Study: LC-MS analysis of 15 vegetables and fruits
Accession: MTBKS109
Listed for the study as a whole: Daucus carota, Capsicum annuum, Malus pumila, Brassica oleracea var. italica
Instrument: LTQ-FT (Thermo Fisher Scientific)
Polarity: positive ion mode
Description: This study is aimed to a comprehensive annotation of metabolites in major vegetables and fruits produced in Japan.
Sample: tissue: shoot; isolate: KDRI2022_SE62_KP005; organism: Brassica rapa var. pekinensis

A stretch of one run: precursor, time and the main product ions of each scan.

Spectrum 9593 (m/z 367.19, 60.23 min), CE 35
very strong, >50%: m/z 349.17
strong, 15-50%: m/z 236.97, 251.18, 279.26, 331.24
medium, 4-15%: m/z 207.09, 265.05, 285.26, 295.26, 307.17, 309.17, 321.11, 325.19, 339.10, 348.36, 350.21, 355.21, 357.69

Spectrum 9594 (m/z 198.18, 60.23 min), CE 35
very strong, >50%: m/z 68.92, 82.86, 96.96, 106.85
strong, 15-50%: m/z 71.94, 78.90, 80.85, 92.97, 94.92, 99.93, 110.97, 113.99, 120.97, 128.05, 135.04, 163.00, 180.05, 181.07

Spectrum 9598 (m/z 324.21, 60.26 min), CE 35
very strong, >50%: m/z 268.09
weak, <4%: m/z 212.08

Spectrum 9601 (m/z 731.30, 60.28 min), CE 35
very strong, >50%: m/z 699.20
strong, 15-50%: m/z 608.22
medium, 4-15%: m/z 576.27, 655.27, 687.31, 698.53
weak, <4%: m/z 595.24, 609.23, 610.28, 613.20, 645.09, 681.36, 713.20

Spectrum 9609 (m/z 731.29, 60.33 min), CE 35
very strong, >50%: m/z 699.17
strong, 15-50%: m/z 608.17
medium, 4-15%: m/z 576.13, 609.23, 655.24
weak, <4%: m/z 595.29, 613.35, 645.28, 681.27, 687.34, 713.35

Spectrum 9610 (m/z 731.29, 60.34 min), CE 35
very strong, >50%: m/z 699.22, 700.23
strong, 15-50%: m/z 608.16, 609.13
medium, 4-15%: m/z 576.28, 655.22, 656.31
weak, <4%: m/z 299.16, 493.19, 577.23, 613.22, 645.28, 681.15, 682.40, 713.14, 714.18

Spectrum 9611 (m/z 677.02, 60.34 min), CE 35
very strong, >50%: m/z 640.41, 658.27
strong, 15-50%: m/z 237.34, 356.05, 367.30, 371.31, 396.94, 399.44, 535.58, 547.24, 579.40, 588.95, 616.12, 659.11
medium, 4-15%: m/z 563.27, 623.64, 649.92, 667.50

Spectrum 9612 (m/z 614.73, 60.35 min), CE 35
very strong, >50%: m/z 596.86
strong, 15-50%: m/z 565.38, 571.12, 579.48
medium, 4-15%: m/z 260.85, 315.14, 322.77, 380.09, 390.01, 391.17, 461.02, 483.30, 487.01, 492.27, 515.48, 522.44, 573.40, 595.86

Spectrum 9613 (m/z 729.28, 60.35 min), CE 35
very strong, >50%: m/z 608.21
strong, 15-50%: m/z 697.22
medium, 4-15%: m/z 607.56, 653.30, 685.30
weak, <4%: m/z 564.10, 606.45

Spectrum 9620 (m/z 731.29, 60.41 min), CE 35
very strong, >50%: m/z 699.20
strong, 15-50%: m/z 608.18
medium, 4-15%: m/z 576.29, 609.17, 655.28
weak, <4%: m/z 613.20, 681.21

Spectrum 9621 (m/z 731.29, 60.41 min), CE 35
very strong, >50%: m/z 699.22, 700.21
strong, 15-50%: m/z 608.15, 609.20
medium, 4-15%: m/z 576.23, 577.32, 655.14, 656.22
weak, <4%: m/z 299.23, 613.21, 614.21, 645.34, 681.25, 682.23

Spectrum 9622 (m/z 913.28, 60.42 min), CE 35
very strong, >50%: m/z 544.93, 570.73, 624.39, 739.13, 751.10, 784.38, 838.33, 893.89, 895.11, 898.51
strong, 15-50%: m/z 399.19, 574.84, 795.50, 815.36
